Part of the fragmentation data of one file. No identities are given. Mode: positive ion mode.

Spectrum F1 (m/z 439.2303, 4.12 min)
439.230 100.0

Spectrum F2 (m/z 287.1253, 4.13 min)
287.125 100.0

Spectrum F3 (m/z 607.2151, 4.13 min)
607.215 100.0

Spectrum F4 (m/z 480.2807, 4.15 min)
480.281 100.0

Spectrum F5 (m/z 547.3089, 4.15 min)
547.309 100.0

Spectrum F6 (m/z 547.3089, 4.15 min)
547.310 100.0
490.545 0.6
301.056 0.5
185.880 0.5
171.922 0.5
96.861 6.8
55.943 0.5

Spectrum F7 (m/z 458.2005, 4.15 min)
458.200 100.0

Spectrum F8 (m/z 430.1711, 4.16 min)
430.171 100.0

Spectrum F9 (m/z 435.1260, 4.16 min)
435.126 100.0

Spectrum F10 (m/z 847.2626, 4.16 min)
847.263 100.0

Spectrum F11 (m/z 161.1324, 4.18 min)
161.132 100.0

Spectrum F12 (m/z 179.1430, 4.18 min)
179.143 100.0

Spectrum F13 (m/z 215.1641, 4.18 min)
215.164 100.0

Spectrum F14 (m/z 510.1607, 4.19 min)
510.161 2.9
463.124 3.7
439.230 9.0
423.278 4.0
422.275 18.4
415.173 6.6
401.205 3.2
400.202 20.8
399.199 100.0
395.248 2.5
394.244 12.0
378.220 3.5
377.217 17.2
216.168 2.5
215.164 18.4
198.157 3.1
197.154 20.8
180.146 4.5
179.143 34.2
161.132 11.7
146.081 3.6
140.068 3.2

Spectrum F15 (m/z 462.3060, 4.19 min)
462.306 100.0

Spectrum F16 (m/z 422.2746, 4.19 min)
422.275 22.1
415.173 5.2
401.205 3.4
400.202 21.1
399.199 100.0
395.247 5.9
394.244 28.4
378.220 7.7
377.217 38.1
216.168 5.2
215.164 40.6
198.157 6.0
197.154 49.3
180.146 9.2
179.143 73.1
162.136 2.9
161.132 24.7
137.133 2.1

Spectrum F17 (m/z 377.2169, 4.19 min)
377.217 100.0

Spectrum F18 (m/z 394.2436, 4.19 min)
394.244 100.0

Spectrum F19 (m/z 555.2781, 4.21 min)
555.278 100.0

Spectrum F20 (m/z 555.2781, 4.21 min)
555.278 79.7
393.225 100.0
393.188 2.8
340.255 3.1
160.166 2.0
96.863 2.9

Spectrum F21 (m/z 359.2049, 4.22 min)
359.205 100.0

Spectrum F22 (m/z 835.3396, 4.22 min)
835.340 100.0

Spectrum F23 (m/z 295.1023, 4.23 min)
295.102 100.0

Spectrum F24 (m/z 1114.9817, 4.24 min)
1114.982 100.0
1114.480 81.2

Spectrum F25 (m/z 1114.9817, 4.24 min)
650.182 6.7
649.179 21.7
487.125 10.8
456.357 4.3
455.353 21.8
438.348 5.5
437.342 20.7
409.350 6.9
405.104 15.0
391.338 4.0
326.098 7.7
325.094 53.8
309.120 8.9
307.084 4.5
297.076 9.6
279.065 4.5
207.175 6.2
203.180 5.8
189.165 8.4
175.149 4.4
164.043 8.0
163.039 100.0

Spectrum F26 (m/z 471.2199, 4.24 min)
471.220 100.0

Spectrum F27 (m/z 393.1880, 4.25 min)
393.188 100.0

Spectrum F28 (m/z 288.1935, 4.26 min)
267.215 18.1
266.212 100.0
130.087 13.2

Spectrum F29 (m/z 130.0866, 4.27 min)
130.087 100.0

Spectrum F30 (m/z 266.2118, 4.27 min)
266.212 100.0

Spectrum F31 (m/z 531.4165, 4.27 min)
531.417 100.0

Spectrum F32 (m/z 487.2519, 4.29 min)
487.252 100.0

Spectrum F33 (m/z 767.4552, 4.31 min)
767.455 100.0

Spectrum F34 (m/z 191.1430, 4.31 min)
191.143 100.0

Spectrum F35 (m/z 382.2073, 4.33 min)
382.207 100.0

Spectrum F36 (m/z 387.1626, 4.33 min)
387.163 100.0

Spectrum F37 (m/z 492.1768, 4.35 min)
492.177 100.0

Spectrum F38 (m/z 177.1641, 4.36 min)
177.164 100.0

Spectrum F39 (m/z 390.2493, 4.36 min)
390.249 100.0

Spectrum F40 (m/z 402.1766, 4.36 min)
402.177 100.0

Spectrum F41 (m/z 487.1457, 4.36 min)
487.146 100.0

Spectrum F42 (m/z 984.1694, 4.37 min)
984.169 100.0

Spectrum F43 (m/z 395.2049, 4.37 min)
395.205 100.0

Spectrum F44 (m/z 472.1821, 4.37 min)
472.182 100.0

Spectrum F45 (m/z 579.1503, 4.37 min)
579.150 100.0

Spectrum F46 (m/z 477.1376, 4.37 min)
477.140 100.0
433.150 12.7
391.144 10.9
355.103 12.8
111.082 9.0
96.860 60.7
77.904 9.1
76.882 9.5
63.913 9.9

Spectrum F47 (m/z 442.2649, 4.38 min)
442.265 100.0

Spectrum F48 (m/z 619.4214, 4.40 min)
619.421 100.0

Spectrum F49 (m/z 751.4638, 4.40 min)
751.464 100.0

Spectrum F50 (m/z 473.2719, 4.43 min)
473.272 16.1
471.171 5.9
468.316 7.3
466.265 10.8
456.355 31.6
455.352 100.0
455.176 12.1
441.160 6.8
438.345 23.9
437.341 74.4
425.165 6.4
409.346 11.4
323.183 11.5
309.118 25.5
293.123 35.2
283.190 13.9
279.107 16.6
273.097 6.8
239.091 5.9
207.174 9.9
188.092 15.1
146.081 54.3

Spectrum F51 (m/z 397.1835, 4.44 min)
397.183 100.0
337.032 2.7
235.131 69.0
216.116 2.4
185.042 8.6
96.862 5.7
69.039 2.5
54.990 2.3

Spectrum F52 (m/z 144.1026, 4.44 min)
144.103 100.0

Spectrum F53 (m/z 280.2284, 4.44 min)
280.228 100.0

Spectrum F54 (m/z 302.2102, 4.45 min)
281.232 18.4
280.229 100.0
144.103 11.3

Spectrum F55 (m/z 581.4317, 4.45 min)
581.432 100.0

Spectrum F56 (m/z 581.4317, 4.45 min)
581.433 43.0
302.211 99.8
166.085 100.0
164.069 4.6
98.098 3.6
81.071 2.2

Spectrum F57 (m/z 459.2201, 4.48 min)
459.220 100.0

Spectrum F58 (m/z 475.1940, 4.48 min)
475.195 100.0
157.404 7.0
96.864 11.1
74.180 6.6
74.176 8.6
68.812 6.2
68.057 6.3
60.494 7.5

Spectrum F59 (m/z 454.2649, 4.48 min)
454.265 100.0

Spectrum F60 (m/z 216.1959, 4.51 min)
216.196 100.0

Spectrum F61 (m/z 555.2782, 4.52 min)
555.278 100.0

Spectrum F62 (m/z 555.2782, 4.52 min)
555.279 100.0
455.881 1.6
333.080 4.4
233.098 1.7
96.862 11.0
94.859 1.2
68.933 1.2

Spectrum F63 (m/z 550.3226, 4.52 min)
550.323 100.0
